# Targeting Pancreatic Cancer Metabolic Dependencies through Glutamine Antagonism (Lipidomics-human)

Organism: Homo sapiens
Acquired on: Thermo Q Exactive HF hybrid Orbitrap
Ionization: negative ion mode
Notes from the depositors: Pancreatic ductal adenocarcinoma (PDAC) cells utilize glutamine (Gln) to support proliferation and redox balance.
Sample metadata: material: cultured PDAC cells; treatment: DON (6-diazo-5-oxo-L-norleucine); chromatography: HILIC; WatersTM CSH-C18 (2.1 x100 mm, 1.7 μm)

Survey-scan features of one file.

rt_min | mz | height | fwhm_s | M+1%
9.77 | 121.4998 | 2.7e4 | 14 | -
9.77 | 122.9663 | 2.2e4 | 31 | -
9.79 | 96.9761 | 9.2e4 | 6 | -
9.79 | 116.9495 | 3.2e4 | 16 | -
9.79 | 121.4542 | 2.6e4 | 6 | -
9.79 | 348.0452 | 2.1e4 | 16 | -
9.81 | 210.9468 | 4.9e4 | 13 | -
9.81 | 165.0184 | 4.8e4 | 13 | -
9.81 | 391.0638 | 2.3e4 | 10 | -
9.81 | 191.0550 | 2.1e4 | 11 | -
9.81 | 262.9066 | 2.1e4 | 19 | -
9.83 | 242.0509 | 9.6e4 | 10 | -
9.83 | 94.9964 | 8.8e4 | 20 | -
9.83 | 125.8986 | 5.3e4 | 9 | -
9.83 | 116.9505 | 4.2e4 | 14 | -
9.83 | 78.9657 | 2.6e4 | 14 | -
9.83 | 253.0920 | 2.1e4 | 33 | -
9.83 | 172.9989 | 2.0e4 | 13 | -
9.85 | 366.1080 | 5.5e4 | 10 | -
9.85 | 278.9806 | 3.6e4 | 12 | -
9.88 | 96.9760 | 7.8e4 | 17 | -
9.88 | 101.0229 | 6.2e4 | 23 | -
9.90 | 85.0282 | 7.0e4 | 22 | -
9.90 | 121.4526 | 3.0e4 | 13 | -
9.90 | 162.9587 | 2.6e4 | 24 | -
9.90 | 127.8957 | 2.5e4 | 14 | -
9.90 | 383.1129 | 2.4e4 | 18 | -
9.90 | 116.9334 | 2.3e4 | 11 | -
9.92 | 197.8511 | 6.9e4 | 7 | -
9.92 | 195.8546 | 4.7e4 | 7 | -
9.92 | 129.0179 | 4.7e4 | 21 | -
9.92 | 208.9736 | 3.3e4 | 11 | -
9.92 | 143.0335 | 2.7e4 | 22 | -
9.92 | 77.7325 | 2.7e4 | 11 | -
9.92 | 121.4736 | 2.6e4 | 7 | -
9.92 | 199.8489 | 2.4e4 | 7 | -
9.92 | 153.0153 | 2.1e4 | 15 | -
9.92 | 153.0164 | 2.0e4 | 16 | -
9.94 | 94.9628 | 8.5e4 | 13 | -
9.94 | 77.7554 | 3.2e4 | 13 | -
9.94 | 77.7658 | 2.7e4 | 6 | -
9.94 | 121.5182 | 2.3e4 | 9 | -
9.97 | 121.4954 | 6.1e4 | 6 | -
9.97 | 121.4512 | 5.6e4 | 6 | -
9.97 | 77.7320 | 4.8e4 | 7 | -
9.97 | 77.7544 | 4.2e4 | 13 | -
9.97 | 161.0444 | 3.7e4 | 27 | -
9.97 | 320.0909 | 3.5e4 | 14 | -
9.97 | 121.4742 | 3.0e4 | 11 | -
9.97 | 121.4295 | 3.0e4 | 9 | -
9.97 | 164.0711 | 2.7e4 | 14 | -
9.97 | 114.9357 | 2.5e4 | 28 | -
9.97 | 77.7203 | 2.5e4 | 17 | -
9.97 | 168.9803 | 2.3e4 | 10 | -
9.97 | 242.9489 | 2.3e4 | 13 | -
9.97 | 228.9308 | 2.1e4 | 23 | -
10.00 | 255.8211 | 4.3e4 | 4 | -
10.00 | 257.8179 | 4.0e4 | 6 | -
10.00 | 107.0350 | 3.3e4 | 23 | -
10.00 | 87.0074 | 2.3e4 | 36 | -
10.02 | 171.8304 | 1.3e5 | 10 | -
10.02 | 77.7666 | 3.4e4 | 7 | -
10.02 | 77.7324 | 3.4e4 | 6 | -
10.02 | 121.4519 | 3.3e4 | 13 | -
10.02 | 77.7313 | 2.7e4 | 15 | -
10.04 | 134.9211 | 1.3e5 | 14 | -
10.04 | 174.8682 | 1.3e5 | 11 | -
10.04 | 77.7218 | 5.0e4 | 7 | -
10.04 | 220.1777 | 3.0e4 | 40 | -
10.07 | 121.4552 | 9.1e4 | 8 | -
10.07 | 153.8672 | 5.8e4 | 11 | -
10.07 | 157.1228 | 3.2e4 | 64 | -
10.09 | 305.0438 | 1.4e5 | 12 | 15
10.09 | 121.4532 | 1.0e5 | 8 | -
10.09 | 77.7337 | 6.5e4 | 8 | -
10.09 | 136.9191 | 6.1e4 | 8 | -
10.09 | 220.7754 | 4.0e4 | 8 | -
10.09 | 155.8650 | 3.5e4 | 8 | -
10.09 | 217.0875 | 2.8e4 | 16 | -
10.09 | 171.3631 | 2.5e4 | 14 | -
10.09 | 180.9128 | 2.4e4 | 7 | -
10.09 | 174.0395 | 2.1e4 | 12 | -
10.11 | 77.7326 | 8.2e4 | 10 | -
10.11 | 77.7669 | 6.2e4 | 8 | -
10.11 | 112.0503 | 4.9e4 | 55 | -
10.11 | 260.9794 | 4.3e4 | 5 | -
10.11 | 348.0856 | 4.2e4 | 7 | -
10.11 | 77.7103 | 3.4e4 | 11 | -
10.11 | 77.7360 | 3.3e4 | 8 | -
10.11 | 121.5029 | 3.1e4 | 13 | -
10.11 | 258.9813 | 3.0e4 | 8 | -
10.11 | 77.7605 | 2.9e4 | 16 | -
10.11 | 485.7256 | 2.8e4 | 8 | -
10.11 | 164.0704 | 2.7e4 | 40 | -
10.11 | 121.4858 | 2.5e4 | 23 | -
10.11 | 177.8243 | 2.4e4 | 32 | -
10.11 | 205.0821 | 2.1e4 | 31 | -
10.11 | 77.7493 | 2.1e4 | 31 | -
10.13 | 121.4314 | 5.6e4 | 14 | -
10.13 | 121.5199 | 5.5e4 | 19 | -
